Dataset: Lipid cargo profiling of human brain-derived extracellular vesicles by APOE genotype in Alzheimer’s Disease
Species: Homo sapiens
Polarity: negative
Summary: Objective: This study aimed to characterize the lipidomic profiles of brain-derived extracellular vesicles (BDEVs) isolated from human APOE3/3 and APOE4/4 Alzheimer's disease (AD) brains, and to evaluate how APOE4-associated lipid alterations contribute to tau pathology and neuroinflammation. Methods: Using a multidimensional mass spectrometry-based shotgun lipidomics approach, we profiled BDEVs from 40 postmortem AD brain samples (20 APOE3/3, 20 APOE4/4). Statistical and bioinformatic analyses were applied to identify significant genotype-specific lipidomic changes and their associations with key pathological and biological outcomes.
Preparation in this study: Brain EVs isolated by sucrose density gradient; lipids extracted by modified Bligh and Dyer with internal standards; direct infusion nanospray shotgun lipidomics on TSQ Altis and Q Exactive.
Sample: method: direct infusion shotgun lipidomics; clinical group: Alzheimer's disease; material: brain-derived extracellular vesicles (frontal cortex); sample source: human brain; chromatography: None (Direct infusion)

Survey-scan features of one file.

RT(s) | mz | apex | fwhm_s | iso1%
175 | 703.507 | 9.3e4 | 36 | -
175 | 762.507 | 6.8e4 | 6 | -
176 | 850.562 | 1.1e5 | 7 | -
176 | 782.498 | 7.1e4 | 10 | -
176 | 746.512 | 6.8e4 | 14 | -
176 | 710.974 | 8.0e4 | 6 | -
176 | 870.552 | 7.3e4 | 20 | -
176 | 868.608 | 6.8e4 | 8 | -
176 | 562.589 | 6.7e4 | 5 | -
177 | 918.671 | 8.4e4 | 12 | -
177 | 892.646 | 7.2e4 | 6 | -
178 | 799.534 | 7.4e4 | 8 | -
178 | 735.480 | 6.9e4 | 7 | -
178 | 830.520 | 7.7e4 | 9 | -
181 | 744.485 | 6.9e4 | 5 | -
182 | 710.473 | 1.1e5 | 27 | -
182 | 947.516 | 7.5e4 | 9 | -
182 | 867.524 | 6.9e4 | 13 | -
182 | 830.555 | 6.9e4 | 3 | -
182 | 668.577 | 1.2e5 | 5 | -
182 | 943.805 | 9.6e4 | 31 | -
182 | 823.566 | 9.4e4 | 10 | -
182 | 658.240 | 9.4e4 | 62 | -
182 | 851.660 | 8.9e4 | 15 | -
182 | 762.507 | 8.8e4 | 21 | -
182 | 655.564 | 8.4e4 | 15 | -
182 | 727.493 | 8.4e4 | 8 | -
182 | 749.998 | 8.3e4 | 13 | 86
182 | 873.681 | 8.0e4 | 11 | -
182 | 851.640 | 7.9e4 | 7 | -
182 | 842.628 | 7.6e4 | 19 | -
182 | 902.549 | 7.5e4 | 12 | -
182 | 799.534 | 7.4e4 | 5 | -
182 | 862.610 | 7.3e4 | 19 | -
182 | 769.573 | 7.0e4 | 13 | -
182 | 652.481 | 7.0e4 | 17 | -
182 | 851.564 | 6.8e4 | 4 | -
182 | 896.567 | 6.8e4 | 9 | -
183 | 576.955 | 9.2e4 | 29 | -
183 | 763.527 | 8.8e4 | 7 | -
